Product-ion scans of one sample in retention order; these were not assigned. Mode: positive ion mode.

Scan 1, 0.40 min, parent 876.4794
peak_list = [(169.113,14),(178.103,96),(179.106,11),(197.111,19),(224.112,11),(245.114,12),(310.203,14),(311.151,11),(316.155,28),(379.225,12),(391.253,81),(392.256,18),(397.236,11),(419.248,36),(420.251,10),(440.249,14),(512.283,13),(542.294,12),(548.249,19),(566.261,12),(566.321,24),(637.358,23),(663.376,100),(664.378,47),(681.386,10),(857.459,15),(858.466,15),(876.476,39)]

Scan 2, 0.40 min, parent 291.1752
peak_list = [(79.022,4),(93.040,2),(103.025,6),(105.041,100),(106.045,9),(107.056,1),(109.038,2),(119.059,1),(121.074,2),(123.054,1),(135.054,1),(143.061,1),(149.071,2),(156.071,2),(157.078,2),(164.086,2),(167.085,3),(173.110,1),(175.091,2),(182.090,1),(187.105,13),(188.105,3),(191.125,2),(197.114,1),(200.111,2),(220.115,2),(242.090,2),(291.174,89)]

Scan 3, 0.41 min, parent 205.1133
peak_list = [(93.040,8),(105.041,23),(113.937,5),(116.024,6),(120.052,7),(121.037,6),(121.062,100),(122.068,11),(134.071,26),(135.078,6),(144.019,11),(159.058,10)]

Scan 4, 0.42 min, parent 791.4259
peak_list = [(150.068,58),(151.072,5),(164.086,43),(165.033,2),(165.089,5),(178.103,15),(210.095,25),(211.099,3),(260.114,2),(306.160,29),(307.162,6),(359.189,17),(360.192,4),(373.205,62),(374.208,15),(377.237,59),(378.239,15),(387.184,29),(388.188,7),(405.232,100),(406.236,24),(407.239,4),(554.321,6),(555.324,2),(582.316,60),(583.320,23),(584.323,4),(791.425,4)]

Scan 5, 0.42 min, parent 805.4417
peak_list = [(150.068,25),(151.072,2),(165.033,1),(178.103,51),(179.106,7),(209.148,1),(210.095,13),(211.098,1),(224.112,3),(260.115,2),(320.176,8),(321.180,1),(373.205,80),(374.208,20),(375.211,3),(387.184,27),(388.187,6),(391.253,50),(392.256,12),(393.259,2),(419.248,100),(420.252,26),(421.254,4),(568.336,3),(596.332,65),(597.335,25),(598.338,5),(805.440,8)]

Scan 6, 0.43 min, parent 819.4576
peak_list = [(150.068,100),(161.038,11),(164.086,41),(178.102,87),(179.050,72),(210.095,13),(238.129,18),(240.108,31),(346.193,42),(373.205,98),(374.205,26),(377.236,46),(387.184,21),(389.200,20),(391.253,34),(405.232,98),(406.236,25),(407.248,74),(408.251,16),(415.217,23),(419.249,36),(435.244,94),(436.247,20),(523.277,18),(551.274,44),(552.280,29),(582.316,66),(583.319,27)]

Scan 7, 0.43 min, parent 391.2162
peak_list = [(72.047,2),(135.044,1),(150.068,20),(151.072,1),(177.068,100),(178.070,8),(186.129,3),(207.081,35),(208.084,2),(253.127,3),(283.139,4)]

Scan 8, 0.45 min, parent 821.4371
peak_list = [(150.068,100),(161.038,16),(164.086,17),(178.103,99),(179.050,83),(179.106,12),(204.121,15),(210.095,14),(240.108,36),(346.193,60),(373.205,48),(374.198,14),(377.237,20),(387.184,22),(389.200,20),(391.252,37),(405.233,35),(407.248,78),(408.252,22),(419.248,36),(435.244,98),(436.247,27),(523.277,21),(551.273,49),(552.279,36),(582.317,23),(819.456,14),(821.437,71)]

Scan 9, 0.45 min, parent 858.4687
peak_list = [(120.054,3),(163.078,1),(168.118,2),(178.103,100),(179.050,5),(179.106,12),(196.115,1),(219.096,1),(224.112,18),(225.115,2),(275.126,2),(293.139,3),(320.176,4),(321.180,1),(391.253,23),(392.256,6),(419.248,32),(420.252,9),(421.255,1),(440.213,4),(441.217,1),(538.326,3),(566.321,7),(567.323,3),(584.332,1),(858.469,51)]

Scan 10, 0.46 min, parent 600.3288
peak_list = [(72.047,2),(128.082,4),(134.071,6),(136.051,1),(148.089,8),(149.092,1),(150.068,100),(151.072,10),(156.080,5),(164.087,1),(186.130,22),(187.131,2),(196.078,3),(210.095,3),(214.126,5),(215.130,1),(238.129,5),(262.131,2),(333.207,3),(361.203,2),(361.240,2),(387.185,2),(389.233,1),(391.216,16),(392.218,4)]

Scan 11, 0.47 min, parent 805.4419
peak_list = [(150.069,32),(151.072,3),(164.085,2),(165.034,2),(178.103,73),(179.106,9),(210.095,16),(224.112,4),(260.115,3),(320.176,11),(359.188,3),(363.220,2),(373.205,85),(374.208,20),(375.210,3),(387.185,25),(388.188,6),(391.253,61),(392.256,16),(393.259,2),(419.249,100),(420.252,27),(421.254,4),(568.303,4),(596.333,53),(597.335,21),(598.339,4),(805.441,8)]

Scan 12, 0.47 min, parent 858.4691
peak_list = [(120.055,2),(163.078,2),(168.118,1),(178.103,100),(179.051,5),(179.106,10),(196.117,1),(219.097,1),(224.112,17),(225.118,2),(275.126,1),(293.139,3),(320.177,4),(391.253,20),(392.256,5),(419.248,30),(420.252,8),(440.214,3),(538.326,2),(539.330,1),(566.323,6),(567.329,2),(858.468,44)]

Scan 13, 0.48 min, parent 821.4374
peak_list = [(121.039,13),(150.068,88),(161.038,12),(164.086,12),(178.102,100),(179.050,72),(179.106,17),(210.096,13),(238.129,14),(240.109,30),(346.193,55),(373.205,28),(377.237,13),(387.184,18),(389.197,13),(391.252,33),(405.233,23),(407.248,72),(408.251,17),(419.247,28),(435.244,90),(436.247,21),(523.277,16),(551.273,51),(552.277,28),(582.318,13),(819.458,22),(821.438,65)]

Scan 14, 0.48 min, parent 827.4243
peak_list = [(124.010,1),(150.069,2),(178.103,8),(179.106,1),(361.238,1),(390.197,1),(431.214,1),(508.243,1),(518.225,2),(519.227,1),(576.269,15),(577.273,5),(578.274,1),(590.282,3),(604.300,2),(605.304,2),(606.314,1),(608.298,3),(609.300,1),(622.312,36),(623.315,13),(624.312,2),(625.326,1),(636.322,1),(706.370,1),(747.009,1),(824.439,1),(827.424,100)]

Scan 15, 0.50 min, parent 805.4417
peak_list = [(150.068,41),(151.072,5),(164.085,17),(178.103,82),(179.106,9),(210.095,17),(224.112,5),(238.129,12),(292.142,5),(320.176,11),(359.189,14),(363.220,11),(373.204,84),(374.208,22),(377.238,5),(387.184,25),(388.187,6),(391.219,21),(391.252,64),(392.256,16),(405.232,10),(419.248,100),(420.252,27),(568.300,19),(569.304,7),(596.332,48),(597.336,19),(805.441,10)]

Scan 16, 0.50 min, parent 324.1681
peak_list = [(79.022,4),(81.037,10),(93.040,5),(95.055,20),(99.052,11),(105.041,14),(112.085,11),(113.070,5),(123.055,11),(140.083,44),(143.062,5),(150.069,8),(154.099,4),(155.083,9),(156.084,5),(165.105,8),(172.114,23),(173.096,7),(173.114,7),(197.110,4),(239.080,6),(242.159,100),(243.165,9),(257.095,5),(264.142,29),(265.145,4),(275.102,19),(324.169,26)]

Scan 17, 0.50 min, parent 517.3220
peak_list = [(100.082,1),(105.041,1),(144.056,1),(347.190,1),(359.188,1),(361.201,17),(362.206,4),(363.217,12),(364.221,3),(514.291,1),(515.254,1),(515.308,16),(517.322,100)]

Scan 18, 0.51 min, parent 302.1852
peak_list = [(79.022,2),(81.038,14),(82.034,2),(88.046,3),(95.056,30),(98.029,10),(99.051,7),(102.026,2),(105.041,17),(106.046,3),(112.085,8),(123.055,16),(140.083,100),(141.087,11),(154.100,6),(155.083,6),(157.078,2),(158.095,26),(159.100,3),(168.079,2),(172.113,47),(173.115,8),(190.126,6),(201.122,3),(202.072,2),(242.159,45),(243.165,9),(271.207,3)]

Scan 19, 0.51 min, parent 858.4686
peak_list = [(120.055,4),(168.114,3),(178.103,100),(179.052,6),(179.106,15),(196.115,3),(224.110,14),(225.114,3),(346.189,3),(370.194,5),(391.253,23),(392.258,5),(419.249,30),(420.251,9),(440.218,4),(533.259,9),(534.256,3),(538.323,4),(566.321,9),(578.257,3),(618.316,17),(619.315,7),(634.311,21),(635.310,6),(796.379,11),(797.393,13),(798.390,7),(858.467,62)]

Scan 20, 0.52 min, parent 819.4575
peak_list = [(150.068,21),(178.103,72),(179.106,9),(196.079,4),(224.112,5),(238.129,22),(239.132,3),(260.114,2),(306.160,8),(359.189,78),(360.192,17),(377.237,48),(378.240,13),(391.253,9),(392.256,2),(405.232,100),(406.236,25),(407.238,4),(415.217,22),(416.221,6),(419.248,15),(420.251,4),(554.322,6),(555.324,2),(582.316,73),(583.320,27),(584.323,5),(819.457,16)]

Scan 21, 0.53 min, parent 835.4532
peak_list = [(121.038,12),(137.035,10),(150.069,79),(161.038,15),(178.103,100),(179.051,61),(179.107,13),(238.128,47),(240.109,26),(332.176,30),(333.177,11),(346.192,11),(359.188,15),(375.186,19),(377.237,33),(378.239,10),(393.232,52),(405.230,35),(406.237,9),(415.216,13),(419.249,12),(421.227,76),(422.232,25),(435.246,18),(509.263,21),(537.258,39),(538.262,29),(835.452,81)]

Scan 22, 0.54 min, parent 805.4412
peak_list = [(150.068,35),(164.086,22),(178.103,100),(179.106,15),(210.096,12),(238.130,13),(320.175,10),(357.173,6),(359.188,12),(363.219,8),(373.205,68),(374.208,21),(377.236,9),(387.185,21),(391.217,21),(391.253,55),(392.256,14),(405.232,14),(419.248,94),(420.251,26),(501.259,7),(568.302,17),(569.305,6),(596.333,45),(597.335,19),(598.342,7),(803.426,5),(805.440,18)]

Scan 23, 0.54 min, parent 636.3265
peak_list = [(148.088,4),(150.068,5),(172.050,1),(184.029,1),(194.094,2),(204.045,2),(215.070,1),(218.062,6),(236.107,1),(240.104,31),(241.111,5),(254.124,3),(302.085,2),(315.118,1),(399.182,9),(400.185,3),(415.213,6),(416.214,3),(417.194,34),(418.200,7),(427.214,2),(459.244,9),(460.243,2),(461.247,1),(594.280,4),(595.278,2),(634.346,20),(636.327,100)]

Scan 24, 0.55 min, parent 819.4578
peak_list = [(150.068,29),(164.086,10),(178.103,81),(179.106,10),(196.078,6),(224.112,7),(238.129,30),(239.132,4),(306.159,13),(359.188,60),(360.192,14),(373.205,22),(374.208,5),(377.237,52),(378.240,12),(391.253,17),(405.232,100),(406.235,26),(407.238,4),(415.217,22),(416.220,6),(419.249,23),(420.251,6),(554.321,9),(582.316,78),(583.319,28),(584.322,6),(819.457,21)]

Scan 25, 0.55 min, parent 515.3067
peak_list = [(359.184,2),(360.190,1),(361.202,30),(362.206,6),(363.212,1),(513.289,9),(515.306,100)]

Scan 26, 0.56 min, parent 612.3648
peak_list = [(134.072,89),(135.075,10),(148.089,100),(149.092,11),(150.069,62),(165.033,12),(168.117,3),(172.113,9),(179.050,5),(180.083,9),(194.100,7),(196.079,50),(197.082,4),(200.111,4),(238.129,61),(239.133,11),(276.147,35),(277.151,5),(339.217,4),(347.224,67),(348.228,16),(349.228,3),(373.204,3),(375.220,44),(376.224,10),(377.199,10),(552.303,4),(612.364,13)]

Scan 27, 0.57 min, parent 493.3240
peak_list = [(100.083,5),(109.073,13),(113.033,2),(125.070,3),(127.086,14),(136.051,48),(137.054,5),(150.070,2),(151.052,2),(153.079,14),(154.086,2),(155.085,3),(168.081,90),(169.084,10),(185.109,68),(186.112,7),(224.148,2),(307.191,4),(321.211,3),(337.203,6),(339.218,100),(340.222,22),(341.177,1),(341.226,2),(343.190,6),(350.224,2),(368.236,6),(477.328,3)]

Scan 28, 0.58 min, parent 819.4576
peak_list = [(150.068,43),(151.072,4),(164.086,31),(165.089,4),(178.103,33),(179.106,4),(196.079,4),(238.129,28),(239.132,4),(306.159,23),(307.163,5),(359.189,15),(373.205,62),(374.208,16),(377.237,52),(378.239,13),(391.253,8),(405.232,100),(406.236,25),(407.237,4),(415.217,25),(416.220,7),(419.249,10),(554.320,8),(582.316,77),(583.320,29),(584.322,6),(819.457,9)]

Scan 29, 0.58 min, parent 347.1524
peak_list = [(104.033,13),(105.041,26),(121.050,10),(122.057,33),(135.068,12),(149.084,5),(163.101,64),(164.104,7),(178.126,50),(179.130,6),(197.088,5),(198.095,5),(211.107,7),(212.113,26),(213.117,5),(225.122,13),(226.130,56),(227.134,10),(239.140,5),(241.117,7),(258.122,40),(259.127,6),(267.173,22),(268.175,4),(281.189,16),(282.195,18),(283.205,20),(347.152,100)]

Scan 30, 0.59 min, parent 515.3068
peak_list = [(329.173,1),(345.170,1),(359.187,2),(361.203,36),(362.207,8),(363.211,1),(512.278,1),(513.290,8),(515.306,100)]

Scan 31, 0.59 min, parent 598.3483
peak_list = [(137.036,1),(150.067,1),(168.081,1),(168.116,3),(178.102,100),(179.051,7),(179.106,11),(180.054,1),(180.083,2),(180.109,1),(224.111,11),(225.115,2),(245.115,1),(320.176,2),(391.252,7),(392.257,2),(419.250,6),(420.250,2),(598.348,8)]

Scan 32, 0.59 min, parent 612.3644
peak_list = [(121.037,14),(134.072,100),(135.074,13),(148.089,77),(149.091,12),(150.068,51),(151.054,11),(161.038,15),(178.103,20),(179.050,64),(180.083,25),(194.101,14),(196.079,55),(206.065,10),(238.128,90),(239.131,9),(240.106,17),(262.134,9),(276.149,53),(277.152,10),(312.147,12),(346.196,9),(347.225,82),(348.228,22),(375.220,55),(376.222,14),(553.291,20),(612.369,12)]

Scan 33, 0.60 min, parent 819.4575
peak_list = [(150.068,54),(151.071,6),(164.085,37),(165.088,5),(178.103,18),(196.079,6),(210.095,4),(238.129,30),(239.132,4),(306.159,31),(307.161,6),(359.187,8),(373.204,79),(374.208,18),(377.237,60),(378.240,13),(391.253,4),(405.232,100),(406.235,27),(407.239,4),(415.217,27),(416.220,7),(419.249,5),(554.320,8),(582.316,75),(583.320,30),(584.323,5),(819.455,7)]

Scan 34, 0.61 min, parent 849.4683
peak_list = [(150.068,67),(161.038,7),(178.103,81),(179.050,53),(179.105,9),(204.121,9),(238.129,15),(240.108,24),(320.174,8),(346.193,39),(347.196,9),(373.204,16),(374.191,11),(389.199,19),(391.253,35),(392.256,11),(407.248,64),(408.250,17),(415.216,18),(419.248,43),(420.251,11),(435.244,100),(436.246,26),(523.278,15),(551.273,38),(552.279,32),(553.282,10),(849.468,64)]

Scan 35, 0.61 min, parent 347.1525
peak_list = [(104.033,14),(105.041,37),(121.049,15),(122.058,40),(135.067,10),(149.083,6),(163.101,62),(164.105,8),(178.126,51),(179.130,5),(197.089,6),(211.106,8),(212.113,23),(213.117,7),(225.122,23),(226.130,67),(227.135,11),(239.139,10),(241.118,11),(258.122,51),(259.124,6),(267.173,24),(268.177,7),(269.187,5),(281.189,12),(282.194,18),(283.204,16),(347.153,100)]

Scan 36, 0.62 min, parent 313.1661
peak_list = [(105.040,5),(121.048,7),(122.058,25),(135.067,20),(136.075,34),(137.036,27),(149.084,33),(163.102,34),(164.107,13),(168.069,14),(177.119,17),(178.126,26),(179.132,9),(191.136,20),(192.143,70),(193.146,10),(205.153,12),(207.132,8),(219.160,8),(224.136,83),(225.139,10),(233.186,37),(234.187,6),(235.199,7),(247.204,24),(248.209,17),(249.217,18),(313.166,100)]

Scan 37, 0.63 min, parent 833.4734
peak_list = [(150.068,19),(151.072,2),(165.033,2),(178.103,51),(179.106,6),(196.078,3),(224.112,3),(238.129,19),(239.132,3),(260.115,2),(320.176,8),(321.179,2),(373.205,87),(374.208,22),(375.210,3),(391.253,53),(392.256,14),(393.259,2),(415.217,24),(416.220,7),(419.249,100),(420.252,26),(421.255,4),(568.337,3),(596.332,66),(597.336,25),(598.338,5),(833.473,7)]

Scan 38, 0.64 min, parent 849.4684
peak_list = [(121.039,10),(150.068,73),(161.038,10),(178.102,88),(179.050,53),(179.106,9),(204.120,10),(238.129,16),(240.108,23),(346.193,39),(347.196,10),(373.205,16),(374.191,13),(389.201,19),(391.252,39),(392.255,9),(407.248,66),(408.251,15),(415.217,20),(419.248,43),(420.252,10),(435.244,100),(436.246,24),(523.278,13),(551.273,39),(552.279,32),(553.284,10),(849.468,62)]

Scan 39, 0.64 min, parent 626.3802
peak_list = [(72.047,2),(133.064,2),(148.089,100),(149.092,12),(150.068,88),(151.072,7),(165.033,2),(186.129,19),(187.133,2),(194.099,11),(195.102,1),(196.078,12),(214.126,6),(238.128,19),(239.132,3),(290.163,6),(361.241,33),(362.244,8),(373.204,2),(389.236,27),(390.239,7),(391.216,21),(392.219,3),(415.217,2),(541.006,3),(623.032,29),(624.035,7),(626.380,12)]

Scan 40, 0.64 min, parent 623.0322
peak_list = [(148.089,100),(149.092,7),(150.068,16),(186.129,3),(194.099,10),(196.078,12),(238.129,16),(289.931,5),(290.163,6),(331.945,8),(351.952,6),(353.949,4),(361.241,36),(362.245,5),(389.237,29),(390.240,4),(393.964,14),(413.970,9),(415.967,9),(455.982,15),(457.980,4),(475.990,16),(477.986,30),(540.004,75),(541.007,8),(558.015,26),(623.031,97)]

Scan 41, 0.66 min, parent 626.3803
peak_list = [(133.064,2),(148.089,100),(149.092,12),(150.068,54),(151.072,4),(165.033,3),(168.117,1),(186.129,11),(194.099,10),(196.078,11),(197.082,1),(214.127,3),(238.129,18),(239.132,3),(275.127,1),(290.164,6),(361.241,35),(362.244,8),(373.204,3),(389.237,27),(390.240,7),(391.216,13),(392.219,2),(541.008,4),(559.015,1),(623.032,34),(624.033,9),(626.379,11)]

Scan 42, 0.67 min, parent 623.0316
peak_list = [(148.089,89),(149.092,6),(150.068,9),(194.099,9),(196.078,9),(238.129,13),(289.931,4),(290.163,5),(331.945,8),(351.951,6),(361.241,30),(362.244,4),(389.237,23),(393.964,15),(413.971,10),(415.966,9),(455.983,13),(457.979,5),(475.990,16),(477.986,27),(540.004,71),(541.007,8),(558.015,23),(623.032,100)]

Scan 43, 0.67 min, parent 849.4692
peak_list = [(150.068,80),(151.072,12),(161.038,11),(178.103,94),(179.050,73),(179.106,14),(204.121,10),(238.128,33),(240.109,31),(346.193,53),(347.197,13),(373.206,19),(374.193,12),(389.199,20),(391.253,40),(392.255,11),(407.248,64),(408.251,18),(415.217,18),(419.250,41),(420.253,15),(435.244,100),(436.247,23),(523.278,21),(551.273,51),(552.279,38),(847.487,33),(849.470,66)]

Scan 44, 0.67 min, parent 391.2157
peak_list = [(72.046,4),(105.041,12),(109.072,9),(114.101,4),(119.020,2),(121.038,4),(134.070,3),(135.043,5),(149.000,4),(150.068,100),(151.070,7),(163.053,2),(176.086,3),(177.060,2),(186.129,22),(187.131,4),(207.078,3),(244.158,3),(249.183,2),(255.079,2),(305.100,2),(321.072,3),(339.075,7),(389.184,2),(389.261,2)]

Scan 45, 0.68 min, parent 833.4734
peak_list = [(150.068,22),(151.072,2),(178.103,58),(179.106,6),(196.078,3),(209.148,2),(224.112,4),(238.129,19),(239.132,3),(260.115,3),(320.176,9),(321.179,2),(373.205,89),(374.208,22),(375.211,3),(391.253,57),(392.256,14),(393.260,2),(415.217,24),(416.220,6),(419.249,100),(420.252,27),(421.254,4),(568.337,3),(596.333,63),(597.335,23),(598.338,5),(833.472,6)]

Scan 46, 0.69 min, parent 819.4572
peak_list = [(88.044,3),(150.069,1),(163.077,1),(178.102,100),(179.106,13),(180.108,1),(194.062,2),(222.060,2),(238.129,2),(291.195,4),(319.192,4),(320.196,1),(326.129,6),(327.132,1),(368.177,1),(386.189,4),(390.231,4),(434.260,2),(483.246,4),(484.250,1),(501.256,34),(502.259,10),(503.262,2),(801.445,2),(819.456,12)]

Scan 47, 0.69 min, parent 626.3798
peak_list = [(133.063,2),(148.089,100),(149.092,12),(150.068,22),(165.033,2),(186.129,3),(194.099,10),(195.101,2),(196.078,12),(238.129,16),(239.132,3),(290.164,6),(361.241,35),(362.243,8),(373.205,2),(389.237,26),(390.239,7),(391.217,4),(477.988,2),(478.988,3),(540.002,3),(541.006,9),(542.008,2),(559.018,4),(622.029,3),(623.031,88),(624.033,24),(626.379,11)]

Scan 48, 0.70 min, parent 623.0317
peak_list = [(148.089,29),(238.128,4),(289.932,4),(331.945,7),(351.951,6),(361.240,10),(389.237,7),(393.964,16),(413.971,9),(415.967,9),(455.984,13),(457.978,4),(475.990,15),(477.986,28),(540.004,73),(541.007,8),(558.016,23),(623.031,100)]

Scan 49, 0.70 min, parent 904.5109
peak_list = [(178.102,63),(179.106,8),(224.112,5),(238.130,12),(306.160,8),(327.162,6),(335.186,4),(353.199,16),(377.237,59),(378.240,14),(391.252,4),(405.232,24),(406.235,5),(419.248,4),(426.235,12),(524.310,4),(552.304,16),(553.310,6),(605.370,5),(623.344,22),(624.347,8),(649.360,100),(650.363,39),(651.367,9),(667.372,10),(886.499,17),(887.503,9),(904.511,23)]

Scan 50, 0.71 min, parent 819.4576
peak_list = [(88.045,3),(150.068,1),(163.077,1),(178.103,100),(179.106,12),(194.062,2),(222.060,2),(238.129,1),(291.194,4),(298.133,1),(319.190,4),(326.129,5),(327.132,2),(368.178,1),(386.190,3),(390.231,4),(434.259,1),(483.246,3),(484.248,1),(501.256,29),(502.260,9),(503.263,2),(801.446,2),(819.456,11)]

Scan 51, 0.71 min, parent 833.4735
peak_list = [(150.069,21),(165.033,2),(178.103,55),(179.106,7),(196.078,3),(222.096,2),(224.112,4),(238.129,19),(239.133,4),(260.115,2),(320.176,7),(373.205,86),(374.209,21),(375.210,3),(391.253,49),(392.256,13),(393.261,2),(415.217,24),(416.220,7),(419.249,100),(420.252,27),(421.253,3),(501.258,2),(568.337,3),(596.332,65),(597.334,25),(598.339,4),(833.471,6)]

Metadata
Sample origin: Moorena bouillonii
MS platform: impact HD
Material: cyanobacterial biomass
Shrimp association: shrimp
Extract: dichloromethane-methanol (2:1)
Setting: Saipan
Latitude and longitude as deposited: 15.16 N, 145.76 E
Dataset: Moorena bouillonii extracts
